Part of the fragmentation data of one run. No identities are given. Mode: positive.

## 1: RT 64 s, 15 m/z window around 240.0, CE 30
Product m/z	84.9602	180.9840	186.9276	192.9621	202.1436	208.8829	220.9221	224.9273	226.8935	236.8780
Abund	0.42	0.46	0.52	0.19	0.24	0.33	0.17	0.43	1.00	0.17

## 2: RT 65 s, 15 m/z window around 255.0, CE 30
Product m/z	70.0658	72.9378	90.9481	112.0759	134.9560	150.9510	152.9665	168.9614	178.9458	196.9564
Abund	0.14	0.11	0.11	0.25	0.35	0.54	0.36	0.25	0.65	1.00

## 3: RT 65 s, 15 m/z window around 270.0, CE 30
Product m/z	51.9408	55.9351	90.9481	208.8829	218.8681	219.8745	226.8935	236.8784	253.8807	264.9129
Abund	0.59	0.37	0.38	0.54	0.98	0.40	1.00	0.56	0.46	0.39

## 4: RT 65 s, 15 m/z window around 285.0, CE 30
Product m/z	61.0113	72.9378	202.0158	208.8832	209.9641	218.8683	224.9270	226.8935	274.9087	284.9297
Abund	0.39	0.30	0.32	0.48	0.36	0.55	1.00	0.72	0.36	0.77

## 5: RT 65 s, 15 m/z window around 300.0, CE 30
Product m/z	61.0114	192.9618	208.8830	213.8868	218.8682	224.9270	226.8933	236.8786	254.8876	268.9032
Abund	0.64	0.77	0.67	0.60	0.92	0.58	1.00	0.73	0.80	0.67

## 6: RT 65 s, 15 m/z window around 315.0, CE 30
Product m/z	61.0113	77.0423	79.0217	91.0580	93.0371	150.9511	178.9464	196.9564	226.8932	258.9017
Abund	0.58	0.76	0.46	0.74	1.00	0.48	0.60	0.97	0.49	0.58

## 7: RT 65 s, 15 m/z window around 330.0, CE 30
Product m/z	93.0371	97.0288	112.0508	134.9562	150.9509	178.9461	196.9566	226.8935	264.8726	329.3247
Abund	0.82	0.62	1.00	0.36	0.62	0.49	0.50	0.38	0.40	0.41

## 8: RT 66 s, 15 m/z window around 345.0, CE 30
Product m/z	61.0112	75.0267	77.0423	79.0216	91.0579	93.0371	105.0734	136.0618	329.3230	330.3275
Abund	0.24	0.24	0.73	0.24	0.79	1.00	0.28	0.19	0.89	0.20

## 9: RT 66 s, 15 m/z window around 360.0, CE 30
Product m/z	51.9407	57.9355	62.0192	70.0659	79.0218	215.9015	224.9280	274.9088	315.7371	336.8014
Abund	0.93	0.75	0.91	0.74	0.96	0.90	0.84	0.78	0.70	1.00

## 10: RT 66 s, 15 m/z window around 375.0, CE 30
Product m/z	70.0658	79.0218	91.0576	97.0289	208.8822	225.8863	226.8940	263.9467	282.9417	352.8469
Abund	0.80	0.60	0.58	0.65	0.47	0.50	0.55	0.75	0.57	1.00

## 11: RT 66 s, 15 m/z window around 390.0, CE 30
Product m/z	57.0706	61.0115	70.0658	71.0863	79.0218	84.9605	134.9559	149.0233	167.0337	196.9570
Abund	0.20	0.10	0.10	0.15	0.13	0.09	0.10	1.00	0.16	0.15

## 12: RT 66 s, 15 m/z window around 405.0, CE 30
Product m/z	70.0659	79.0219	208.8831	226.8938	264.8733	308.8076	324.8779	326.8164	336.8021	342.8886
Abund	0.53	0.51	0.58	1.00	0.55	0.43	0.38	0.38	0.61	0.50

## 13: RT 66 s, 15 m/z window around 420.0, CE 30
Product m/z	57.0707	70.0656	71.0863	79.0219	85.1018	127.1483	149.0233	150.0267	150.9511	352.8471
Abund	0.34	0.08	1.00	0.11	0.62	0.18	0.83	0.11	0.08	0.09

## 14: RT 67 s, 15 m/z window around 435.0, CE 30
Product m/z	62.0193	70.0658	79.0218	91.7607	98.9846	146.8289	315.1667	336.8029	381.8002	424.2945
Abund	1.00	0.78	0.69	0.81	0.77	0.66	0.68	0.69	0.68	0.69

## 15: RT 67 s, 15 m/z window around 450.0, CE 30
Product m/z	54.5391	62.0195	66.3565	70.0659	79.0220	101.2328	148.7200	149.0234	149.2785	280.1218
Abund	0.16	0.19	0.18	0.26	0.26	0.20	0.24	1.00	0.21	0.22

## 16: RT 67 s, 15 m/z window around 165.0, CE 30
Product m/z	61.0114	70.0658	84.9602	90.9481	112.0759	116.9663	123.9454	130.9817	157.0106	159.0125
Abund	0.34	0.68	0.73	0.27	0.39	0.22	0.22	0.25	1.00	0.28

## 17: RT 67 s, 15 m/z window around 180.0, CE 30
Product m/z	61.0114	72.9377	79.0218	90.9481	125.9610	132.9589	134.9561	150.9510	152.9665	168.9615
Abund	0.33	0.21	0.46	0.23	0.13	0.12	0.58	1.00	0.64	0.53

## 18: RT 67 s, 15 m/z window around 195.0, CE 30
Product m/z	61.0114	89.0602	90.9481	134.9562	150.9510	152.9665	157.0106	166.9953	177.9563	185.0058
Abund	0.49	0.50	0.57	0.67	1.00	0.61	0.55	0.54	0.52	0.89

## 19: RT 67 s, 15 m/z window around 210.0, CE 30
Product m/z	55.9352	61.0114	62.0192	72.9378	90.9482	150.9510	157.0108	168.9614	180.9614	183.9486
Abund	0.14	0.42	0.20	0.16	0.28	0.22	1.00	0.13	0.25	0.11

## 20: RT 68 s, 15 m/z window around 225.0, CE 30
Product m/z	61.0114	62.0192	159.0128	174.0703	184.1332	192.9622	202.0654	218.0601	224.1281	224.9275
Abund	0.30	0.31	0.67	0.42	0.35	0.81	0.24	0.25	0.33	1.00

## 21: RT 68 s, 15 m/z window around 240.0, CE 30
Product m/z	55.9351	84.9602	180.9841	186.9276	202.1436	208.8830	220.9221	224.9275	226.8934	236.8778
Abund	0.18	0.34	0.38	0.42	0.23	0.31	0.15	0.36	1.00	0.16

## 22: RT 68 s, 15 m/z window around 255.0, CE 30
Product m/z	70.0658	72.9378	112.0759	134.9561	150.9510	152.9665	168.9615	178.9458	186.0209	196.9564
Abund	0.34	0.14	0.58	0.34	0.51	0.37	0.29	0.63	0.13	1.00

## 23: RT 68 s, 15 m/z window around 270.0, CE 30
Product m/z	51.9407	55.9351	57.0707	208.8828	218.8683	219.8742	226.8933	236.8781	253.8807	264.9128
Abund	0.55	0.42	0.33	0.57	1.00	0.41	0.97	0.53	0.34	0.39

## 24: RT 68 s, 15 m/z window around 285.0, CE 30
Product m/z	184.0054	200.0005	202.0156	208.8832	218.8681	224.9269	226.8934	254.8883	283.2621	284.9306
Abund	0.41	0.53	0.36	0.32	0.46	1.00	0.70	0.31	0.35	0.60

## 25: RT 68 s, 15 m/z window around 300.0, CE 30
Product m/z	192.9615	208.8826	213.8857	218.8681	224.9266	225.8849	226.8935	236.8780	254.8884	268.9039
Abund	0.45	0.62	0.47	0.65	0.46	0.75	1.00	0.46	0.70	0.50

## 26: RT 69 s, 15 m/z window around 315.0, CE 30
Product m/z	61.0113	77.0423	79.0217	91.0580	93.0370	150.9511	196.9565	218.8685	226.8933	258.9016
Abund	0.58	0.60	0.42	0.76	1.00	0.48	0.65	0.44	0.39	0.79

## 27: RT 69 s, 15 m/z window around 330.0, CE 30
Product m/z	61.0113	77.0423	93.0372	97.0287	112.0508	150.9512	178.9460	196.9566	226.8928	329.3236
Abund	0.63	0.47	1.00	0.88	0.92	0.66	0.51	0.82	0.54	0.49

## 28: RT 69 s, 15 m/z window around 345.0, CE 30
Product m/z	61.0112	75.0266	77.0423	79.0216	91.0578	93.0371	105.0734	136.0617	329.3231	330.3275
Abund	0.24	0.23	0.68	0.24	0.76	1.00	0.19	0.18	0.98	0.20

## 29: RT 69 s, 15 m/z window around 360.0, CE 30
Product m/z	51.9407	61.0114	62.0192	70.0658	72.9377	90.9481	215.9010	274.9099	336.8023	352.8485
Abund	0.71	0.79	0.74	0.98	0.70	0.58	0.64	0.62	1.00	0.69

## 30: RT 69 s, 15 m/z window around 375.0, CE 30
Product m/z	55.9352	70.0658	97.0288	225.8856	226.8924	248.9248	263.9469	282.9412	314.8674	352.8467
Abund	0.42	0.73	0.57	0.55	0.54	0.52	0.92	0.55	0.56	1.00

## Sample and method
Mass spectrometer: Thermo Q Exactive Orbitrap
Material: small molecule standard mixes
Method: positive ion mode, C18 reversed phase
Run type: standard
Run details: pulldowngroup: standards; sample source: standards (STD); chromatography: Reversed phase; Thermo Hypersil GOLD aQ C18 (100 x 2.1mm,1.9um)
Dataset: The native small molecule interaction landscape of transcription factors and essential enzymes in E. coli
